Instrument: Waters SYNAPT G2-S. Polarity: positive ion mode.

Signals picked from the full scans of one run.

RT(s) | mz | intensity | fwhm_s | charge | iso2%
24 | 824.614 | 9.1e3 | 6 | - | -
24 | 407.756 | 7.9e3 | 7 | - | -
25 | 505.411 | 1.5e5 | 9 | 1 | 8
25 | 412.777 | 3.0e4 | 12 | 2 | -
25 | 537.394 | 2.8e4 | 7 | - | -
25 | 814.572 | 2.6e4 | 12 | - | -
25 | 589.480 | 2.4e4 | 13 | 1 | -
25 | 796.576 | 2.3e4 | 9 | 1 | -
25 | 798.598 | 2.1e4 | 9 | 1 | -
25 | 615.495 | 1.9e4 | 10 | - | -
25 | 123.056 | 1.9e4 | 7 | - | -
25 | 740.558 | 1.8e4 | 11 | 1 | -
25 | 696.647 | 1.7e4 | 7 | - | -
25 | 907.349 | 1.7e4 | 11 | 1 | -
25 | 702.541 | 1.7e4 | 9 | - | -
25 | 788.556 | 1.6e4 | 11 | 1 | -
25 | 268.104 | 1.6e4 | 13 | - | -
25 | 802.535 | 1.2e4 | 11 | - | -
25 | 840.588 | 1.2e4 | 10 | - | -
25 | 476.314 | 1.2e4 | 12 | - | -
25 | 560.501 | 1.1e4 | 16 | - | -
25 | 415.772 | 1.1e4 | 10 | 2 | -
25 | 411.397 | 1.0e4 | 8 | - | -
25 | 408.309 | 1.0e4 | 13 | - | -
25 | 424.775 | 9.9e3 | 10 | - | -
25 | 410.761 | 9.8e3 | 9 | - | -
25 | 729.525 | 9.7e3 | 8 | - | -
25 | 393.741 | 9.2e3 | 10 | - | -
25 | 402.745 | 8.9e3 | 9 | - | -
25 | 435.770 | 8.6e3 | 9 | - | -
25 | 285.243 | 8.2e3 | 13 | - | -
25 | 653.547 | 7.6e3 | 4 | - | -
26 | 98.976 | 2.4e5 | 19 | - | -
26 | 325.087 | 5.1e4 | 12 | 1 | 16
26 | 245.049 | 1.8e4 | 12 | - | -
26 | 335.097 | 1.5e4 | 12 | - | -
26 | 515.411 | 1.3e4 | 7 | - | -
26 | 142.943 | 1.2e4 | 24 | - | -
26 | 395.252 | 1.2e4 | 25 | - | -
26 | 207.607 | 1.1e4 | 10 | - | -
26 | 325.164 | 1.0e4 | 12 | - | -
26 | 424.272 | 1.0e4 | 15 | - | -
26 | 269.106 | 9.6e3 | 10 | - | -
26 | 304.300 | 9.4e3 | 9 | - | -
26 | 369.210 | 9.1e3 | 13 | - | -
26 | 391.755 | 8.8e3 | 9 | - | -
26 | 422.761 | 8.2e3 | 10 | - | -
27 | 376.260 | 5.7e5 | 13 | 1 | 4
27 | 187.028 | 4.4e5 | 14 | 1 | -
27 | 398.241 | 4.0e5 | 14 | 1 | 4
27 | 393.288 | 5.5e4 | 13 | 1 | -
27 | 392.255 | 3.0e4 | 13 | 1 | -
27 | 414.236 | 2.7e4 | 14 | - | -
27 | 773.494 | 2.6e4 | 10 | 1 | -
27 | 175.006 | 2.3e4 | 21 | - | -
27 | 311.258 | 1.6e4 | 15 | - | -
27 | 131.002 | 1.6e4 | 16 | - | -
27 | 343.194 | 1.6e4 | 15 | - | -
27 | 425.267 | 1.5e4 | 20 | - | -
27 | 359.165 | 1.4e4 | 13 | - | -
27 | 174.969 | 1.4e4 | 14 | - | -
27 | 419.277 | 1.3e4 | 15 | - | -
27 | 499.331 | 1.3e4 | 9 | - | -
27 | 158.154 | 1.3e4 | 10 | - | -
27 | 291.157 | 1.3e4 | 14 | - | -
27 | 463.303 | 1.3e4 | 14 | - | -
27 | 281.173 | 1.3e4 | 11 | - | -
27 | 319.194 | 1.2e4 | 16 | - | -
27 | 515.303 | 1.2e4 | 9 | - | -
27 | 367.195 | 1.1e4 | 13 | - | -
27 | 235.131 | 1.1e4 | 11 | - | -
27 | 407.313 | 1.0e4 | 17 | - | -
27 | 251.126 | 1.0e4 | 14 | - | -
27 | 277.178 | 1.0e4 | 11 | - | -
27 | 269.174 | 1.0e4 | 11 | - | -
27 | 249.183 | 9.9e3 | 12 | - | -
27 | 413.221 | 9.8e3 | 7 | - | -
27 | 335.167 | 9.7e3 | 15 | - | -
27 | 395.363 | 9.6e3 | 10 | - | -
27 | 541.246 | 9.4e3 | 16 | - | -
27 | 295.152 | 9.2e3 | 11 | - | -
27 | 293.136 | 9.1e3 | 9 | - | -
27 | 327.181 | 8.5e3 | 11 | - | -
27 | 266.173 | 8.4e3 | 12 | - | -
27 | 323.147 | 8.2e3 | 9 | - | -
27 | 307.152 | 8.1e3 | 9 | - | -
27 | 460.212 | 7.9e3 | 7 | - | -
27 | 279.157 | 7.9e3 | 11 | - | -
27 | 123.081 | 7.8e3 | 6 | - | -
27 | 341.158 | 7.6e3 | 11 | - | -
28 | 188.985 | 1.8e5 | 20 | 1 | 5
28 | 339.288 | 7.9e4 | 22 | 1 | -
28 | 203.000 | 4.8e4 | 13 | - | -
28 | 409.262 | 4.5e4 | 13 | 1 | -
28 | 437.193 | 4.4e4 | 14 | 1 | -
28 | 449.349 | 3.2e4 | 15 | - | -
28 | 383.247 | 3.0e4 | 21 | 1 | -
28 | 275.080 | 3.0e4 | 12 | - | -
28 | 411.277 | 2.8e4 | 14 | 1 | -
28 | 415.213 | 2.7e4 | 14 | 1 | -
28 | 415.238 | 2.5e4 | 16 | - | -
28 | 145.018 | 2.4e4 | 14 | - | -
28 | 144.995 | 2.4e4 | 21 | - | -
28 | 414.215 | 2.3e4 | 16 | - | -
28 | 341.305 | 2.3e4 | 20 | - | -
28 | 265.253 | 2.1e4 | 17 | - | -
28 | 425.235 | 2.1e4 | 11 | 1 | -
28 | 357.300 | 2.1e4 | 15 | - | -
28 | 421.319 | 2.1e4 | 15 | - | -
28 | 160.990 | 2.0e4 | 19 | - | -
28 | 313.163 | 2.0e4 | 15 | - | -
28 | 381.231 | 2.0e4 | 12 | - | -
28 | 250.178 | 1.9e4 | 27 | - | -
28 | 441.251 | 1.9e4 | 19 | - | -
28 | 409.162 | 1.9e4 | 14 | - | -
28 | 383.168 | 1.8e4 | 14 | - | -
28 | 471.299 | 1.7e4 | 11 | - | -
28 | 565.364 | 1.7e4 | 18 | - | -
28 | 443.267 | 1.6e4 | 18 | - | -
28 | 253.104 | 1.6e4 | 16 | - | -
28 | 292.202 | 1.6e4 | 11 | - | -
28 | 453.168 | 1.5e4 | 15 | - | -
28 | 321.240 | 1.5e4 | 14 | - | -
28 | 285.133 | 1.4e4 | 11 | - | -
28 | 403.282 | 1.4e4 | 18 | - | -
28 | 193.046 | 1.4e4 | 14 | - | -
28 | 385.183 | 1.4e4 | 14 | - | -
28 | 411.219 | 1.3e4 | 16 | - | -
28 | 159.033 | 1.3e4 | 20 | - | -
28 | 487.272 | 1.3e4 | 9 | - | -
28 | 199.072 | 1.3e4 | 11 | - | -
28 | 327.228 | 1.3e4 | 23 | - | -
28 | 417.344 | 1.2e4 | 14 | - | -
28 | 399.218 | 1.2e4 | 13 | - | -
28 | 375.250 | 1.2e4 | 15 | - | -
28 | 347.069 | 1.2e4 | 15 | - | -
28 | 355.213 | 1.2e4 | 12 | - | -
28 | 397.203 | 1.2e4 | 9 | - | -
28 | 305.246 | 1.1e4 | 19 | - | -
28 | 185.117 | 1.1e4 | 12 | - | -
28 | 282.279 | 1.1e4 | 16 | - | -
28 | 311.148 | 1.1e4 | 11 | - | -
28 | 367.173 | 1.0e4 | 14 | - | -
28 | 507.329 | 1.0e4 | 15 | - | -
28 | 308.196 | 1.0e4 | 8 | - | -
28 | 405.298 | 9.9e3 | 13 | - | -
28 | 425.214 | 9.5e3 | 7 | - | -
28 | 293.208 | 9.5e3 | 12 | - | -
28 | 367.319 | 9.2e3 | 31 | - | -
28 | 441.210 | 9.2e3 | 7 | - | -
28 | 387.180 | 9.1e3 | 5 | - | -
28 | 253.142 | 8.8e3 | 10 | - | -
28 | 387.205 | 8.1e3 | 7 | - | -
28 | 431.209 | 8.0e3 | 8 | - | -
28 | 443.226 | 7.9e3 | 8 | - | -
28 | 119.086 | 7.9e3 | 8 | - | -
28 | 337.272 | 7.7e3 | 15 | - | -
28 | 277.141 | 7.1e3 | 6 | - | -
29 | 379.282 | 1.5e5 | 19 | 1 | -
29 | 353.266 | 1.3e5 | 16 | 1 | -
29 | 381.297 | 9.6e4 | 32 | 1 | -
29 | 116.986 | 8.1e4 | 22 | - | -
29 | 351.251 | 3.9e4 | 16 | 1 | -
29 | 132.959 | 3.2e4 | 23 | - | -
29 | 401.262 | 2.4e4 | 17 | - | -
29 | 301.141 | 2.3e4 | 15 | - | -
29 | 241.082 | 2.2e4 | 14 | - | -
29 | 365.303 | 2.2e4 | 22 | - | -
29 | 325.235 | 2.0e4 | 18 | - | -
29 | 277.037 | 2.0e4 | 15 | - | -
29 | 427.280 | 1.7e4 | 19 | - | -
29 | 309.204 | 1.5e4 | 16 | - | -
29 | 369.233 | 1.1e4 | 19 | - | -
29 | 355.280 | 1.1e4 | 6 | - | -
29 | 114.948 | 1.0e4 | 23 | - | -
29 | 367.282 | 9.3e3 | 15 | - | -
29 | 365.267 | 8.3e3 | 17 | - | -
29 | 247.242 | 8.3e3 | 10 | - | -
29 | 425.136 | 8.2e3 | 5 | - | -
29 | 197.077 | 8.1e3 | 14 | - | -
29 | 217.038 | 8.1e3 | 27 | - | -
29 | 56.965 | 8.0e3 | 16 | - | -
29 | 459.241 | 7.5e3 | 5 | - | -
29 | 337.235 | 6.6e3 | 9 | - | -
31 | 205.038 | 1.3e5 | 17 | 1 | -
31 | 261.065 | 9.9e4 | 18 | 1 | -
31 | 146.974 | 3.6e4 | 27 | - | -
31 | 239.087 | 2.6e4 | 19 | - | -
31 | 237.092 | 2.0e4 | 17 | - | -
31 | 163.028 | 1.4e4 | 11 | - | -
31 | 177.043 | 1.3e4 | 15 | - | -
31 | 187.988 | 1.2e4 | 22 | - | -
31 | 186.989 | 1.1e4 | 19 | - | -
31 | 223.049 | 1.1e4 | 15 | - | -
31 | 251.107 | 9.2e3 | 13 | - | -
31 | 191.050 | 9.1e3 | 14 | - | -
31 | 195.016 | 8.3e3 | 22 | - | -
31 | 221.011 | 7.7e3 | 9 | - | -
31 | 241.032 | 7.1e3 | 15 | - | -
31 | 179.000 | 7.1e3 | 14 | - | -
31 | 339.251 | 6.5e3 | 9 | - | -
32 | 160.954 | 6.1e4 | 23 | 1 | -
32 | 245.087 | 5.8e4 | 23 | 1 | 21
32 | 118.943 | 3.0e4 | 27 | - | -
32 | 134.997 | 2.9e4 | 23 | - | -
32 | 178.964 | 1.9e4 | 23 | - | -
32 | 177.006 | 1.9e4 | 25 | - | -
32 | 282.988 | 1.7e4 | 28 | - | -
32 | 121.008 | 1.0e4 | 19 | - | -
32 | 136.954 | 9.9e3 | 23 | - | -
32 | 158.037 | 6.0e3 | 18 | - | -
32 | 224.984 | 5.9e3 | 21 | - | -
32 | 513.206 | 5.1e3 | 7 | - | -
32 | 145.008 | 4.2e3 | 9 | - | -
32 | 229.012 | 4.1e3 | 9 | - | -
33 | 173.013 | 6.7e5 | 24 | 1 | 1
33 | 206.995 | 4.1e4 | 19 | 1 | -
33 | 175.045 | 2.8e4 | 27 | - | -
33 | 157.035 | 2.6e4 | 28 | - | -
33 | 302.970 | 2.4e4 | 21 | - | -
33 | 318.943 | 1.6e4 | 23 | - | -
33 | 163.019 | 1.1e4 | 19 | - | -
33 | 129.004 | 8.5e3 | 30 | - | -
33 | 429.292 | 7.0e3 | 12 | - | -
33 | 332.970 | 5.2e3 | 19 | - | -
33 | 276.970 | 4.4e3 | 9 | - | -
33 | 139.019 | 4.0e3 | 22 | - | -
33 | 153.034 | 3.9e3 | 24 | - | -
34 | 84.960 | 3.3e5 | 31 | 1 | -
34 | 191.023 | 2.9e5 | 22 | 1 | 4
34 | 209.033 | 3.2e4 | 22 | - | -
34 | 164.985 | 1.4e4 | 25 | - | -
34 | 150.969 | 1.3e4 | 22 | - | -
34 | 135.024 | 1.1e4 | 26 | - | -
34 | 120.981 | 1.1e4 | 32 | - | -
34 | 144.981 | 9.2e3 | 27 | - | -
34 | 88.953 | 7.8e3 | 28 | - | -
34 | 163.005 | 5.7e3 | 13 | - | -
34 | 229.055 | 5.2e3 | 22 | - | -
34 | 162.991 | 4.2e3 | 18 | - | -
34 | 153.007 | 4.1e3 | 14 | - | -
35 | 102.971 | 4.2e4 | 31 | - | -
35 | 280.993 | 7.5e3 | 24 | - | -
35 | 90.948 | 6.7e3 | 30 | - | -
35 | 320.980 | 5.4e3 | 11 | - | -
35 | 286.991 | 4.4e3 | 16 | - | -
35 | 202.934 | 3.5e3 | 40 | - | -
35 | 100.933 | 3.4e3 | 19 | - | -
35 | 278.997 | 3.3e3 | 18 | - | -
35 | 308.914 | 3.1e3 | 14 | - | -
36 | 158.960 | 7.3e3 | 13 | - | -
36 | 105.004 | 5.0e3 | 34 | - | -
36 | 235.049 | 4.3e3 | 19 | - | -
36 | 255.012 | 3.7e3 | 14 | - | -
36 | 165.024 | 3.5e3 | 23 | - | -
37 | 155.975 | 4.6e3 | 29 | - | -
37 | 238.967 | 3.5e3 | 14 | - | -
37 | 232.890 | 3.2e3 | 22 | - | -
38 | 147.014 | 9.1e3 | 28 | - | -
40 | 397.270 | 9.1e3 | 32 | 1 | -
40 | 193.056 | 3.8e3 | 23 | - | -
40 | 824.532 | 3.6e3 | 19 | - | -
40 | 327.182 | 2.3e3 | 6 | - | -
41 | 224.917 | 3.5e3 | 27 | - | -
41 | 796.507 | 3.0e3 | 6 | - | -
41 | 137.019 | 2.8e3 | 23 | - | -
41 | 686.437 | 2.2e3 | 8 | - | -
43 | 86.993 | 4.9e3 | 28 | - | -
43 | 362.884 | 2.4e3 | 5 | - | -
43 | 896.539 | 2.3e3 | 6 | - | -
43 | 339.345 | 2.0e3 | 11 | - | -
44 | 516.820 | 2.5e3 | 8 | - | -
46 | 228.934 | 2.1e3 | 41 | - | -
46 | 355.070 | 2.1e3 | 21 | - | -
46 | 875.555 | 2.0e3 | 8 | - | -
47 | 805.554 | 2.2e3 | 19 | - | -
47 | 195.101 | 2.0e3 | 17 | - | -
47 | 398.897 | 2.0e3 | 10 | - | -
48 | 496.828 | 3.6e3 | 7 | - | -
48 | 538.810 | 2.1e3 | 6 | - | -
50 | 135.117 | 1.9e3 | 8 | - | -
51 | 434.855 | 2.8e3 | 6 | - | -
52 | 900.567 | 2.4e3 | 24 | - | -
53 | 663.454 | 2.3e3 | 9 | - | -
54 | 186.186 | 1.8e3 | 23 | - | -
56 | 453.197 | 3.3e3 | 22 | - | -
56 | 643.526 | 2.2e3 | 11 | - | -
56 | 311.891 | 2.0e3 | 17 | - | -
57 | 490.844 | 2.1e3 | 26 | - | -
57 | 922.554 | 2.0e3 | 13 | - | -
57 | 423.321 | 1.9e3 | 8 | - | -
57 | 230.145 | 1.7e3 | 10 | - | -
59 | 444.838 | 2.2e3 | 9 | - | -
60 | 341.199 | 2.2e3 | 19 | - | -
60 | 284.295 | 1.7e3 | 17 | - | -
60 | 130.933 | 1.7e3 | 42 | - | -
61 | 422.858 | 2.7e3 | 45 | - | -
61 | 219.049 | 2.0e3 | 9 | - | -
61 | 311.187 | 1.9e3 | 10 | - | -
62 | 603.532 | 2.3e3 | 29 | - | -
62 | 538.812 | 2.2e3 | 16 | - | -
62 | 243.211 | 1.8e3 | 8 | - | -
62 | 264.872 | 1.7e3 | 14 | - | -
63 | 232.892 | 2.4e3 | 17 | - | -
63 | 584.808 | 2.1e3 | 17 | - | -
63 | 291.157 | 1.8e3 | 37 | - | -
64 | 393.309 | 3.0e3 | 10 | - | -
64 | 286.897 | 2.9e3 | 24 | - | -
64 | 236.921 | 2.0e3 | 10 | - | -
64 | 332.853 | 2.0e3 | 14 | - | -
64 | 338.908 | 1.9e3 | 10 | - | -
65 | 605.454 | 1.8e3 | 12 | - | -
65 | 726.504 | 1.8e3 | 9 | - | -
66 | 615.495 | 1.9e3 | 36 | - | -
66 | 194.991 | 1.7e3 | 16 | - | -
68 | 308.871 | 2.1e3 | 16 | - | -
68 | 339.345 | 2.1e3 | 14 | - | -
68 | 385.180 | 2.0e3 | 12 | - | -
69 | 663.453 | 2.5e3 | 36 | - | -
69 | 348.862 | 2.3e3 | 11 | - | -
69 | 421.234 | 1.7e3 | 9 | - | -
70 | 796.511 | 3.1e3 | 19 | - | -
70 | 278.915 | 2.3e3 | 43 | - | -
70 | 181.011 | 2.0e3 | 36 | - | -
70 | 875.557 | 1.8e3 | 23 | - | -
70 | 166.942 | 1.6e3 | 8 | - | -
70 | 149.133 | 1.6e3 | 19 | - | -
71 | 192.147 | 1.7e3 | 9 | - | -
71 | 515.407 | 1.7e3 | 17 | - | -
71 | 184.979 | 1.6e3 | 15 | - | -
72 | 476.312 | 2.8e3 | 12 | - | -
72 | 370.883 | 2.3e3 | 37 | - | -
72 | 398.897 | 2.0e3 | 27 | - | -
73 | 272.916 | 2.3e3 | 19 | - | -
73 | 432.852 | 2.1e3 | 36 | - | -
73 | 564.811 | 2.1e3 | 27 | - | -
73 | 437.236 | 1.8e3 | 25 | - | -
74 | 234.884 | 2.2e3 | 42 | - | -
74 | 160.924 | 2.0e3 | 29 | - | -
74 | 438.829 | 1.9e3 | 12 | - | -
74 | 200.938 | 1.9e3 | 11 | - | -
74 | 192.887 | 1.8e3 | 26 | - | -
75 | 258.896 | 1.9e3 | 10 | - | -
75 | 234.928 | 1.8e3 | 9 | - | -
78 | 686.439 | 2.0e3 | 19 | - | -
78 | 109.024 | 1.9e3 | 43 | - | -
78 | 160.991 | 1.5e3 | 8 | - | -
79 | 404.854 | 2.0e3 | 19 | - | -
79 | 193.002 | 1.9e3 | 47 | - | -
79 | 453.183 | 1.9e3 | 11 | - | -
79 | 219.050 | 1.8e3 | 17 | - | -
80 | 484.827 | 2.0e3 | 25 | - | -
80 | 331.216 | 1.9e3 | 19 | - | -
80 | 400.877 | 1.6e3 | 5 | - | -
81 | 308.912 | 2.6e3 | 41 | - | -
81 | 820.507 | 2.4e3 | 33 | - | -
81 | 266.928 | 2.0e3 | 45 | - | -
81 | 247.242 | 1.9e3 | 14 | - | -
81 | 224.957 | 1.8e3 | 10 | - | -
82 | 302.855 | 1.9e3 | 15 | - | -
83 | 213.038 | 2.1e3 | 26 | - | -
83 | 348.861 | 2.0e3 | 12 | - | -
83 | 311.891 | 1.8e3 | 14 | - | -
84 | 272.914 | 2.4e3 | 26 | - | -
85 | 258.933 | 2.7e3 | 21 | - | -
85 | 382.865 | 2.4e3 | 31 | - | -
85 | 368.857 | 1.8e3 | 26 | - | -
85 | 450.291 | 1.7e3 | 14 | - | -
85 | 222.902 | 1.6e3 | 15 | - | -
85 | 236.950 | 1.5e3 | 11 | - | -
87 | 356.864 | 2.5e3 | 16 | - | -
87 | 171.100 | 1.7e3 | 16 | - | -
87 | 488.359 | 1.7e3 | 45 | - | -
87 | 445.120 | 1.6e3 | 25 | - | -
87 | 339.345 | 1.6e3 | 9 | - | -
87 | 794.567 | 1.6e3 | 14 | - | -
88 | 346.902 | 2.5e3 | 49 | - | -
88 | 284.295 | 1.6e3 | 9 | - | -
88 | 56.965 | 1.6e3 | 13 | - | -
88 | 276.954 | 1.5e3 | 22 | - | -
89 | 438.828 | 1.9e3 | 30 | - | -
89 | 494.783 | 1.8e3 | 8 | - | -
89 | 449.373 | 1.8e3 | 10 | - | -
90 | 131.086 | 1.8e3 | 27 | - | -
90 | 172.153 | 1.4e3 | 10 | - | -
91 | 578.793 | 1.6e3 | 9 | - | -
93 | 484.829 | 2.4e3 | 5 | - | -
93 | 141.072 | 1.7e3 | 10 | - | -
93 | 476.323 | 1.6e3 | 8 | - | -
94 | 918.539 | 1.8e3 | 8 | - | -
94 | 157.085 | 1.5e3 | 16 | - | -
94 | 261.109 | 1.5e3 | 12 | - | -
94 | 105.070 | 1.3e3 | 7 | - | -
96 | 355.070 | 1.8e3 | 26 | - | -
96 | 884.573 | 1.6e3 | 7 | - | -
96 | 165.008 | 1.5e3 | 18 | - | -
97 | 923.322 | 2.1e3 | 47 | - | -
97 | 316.870 | 1.7e3 | 11 | - | -
97 | 246.936 | 1.6e3 | 6 | - | -
97 | 277.179 | 1.6e3 | 9 | - | -
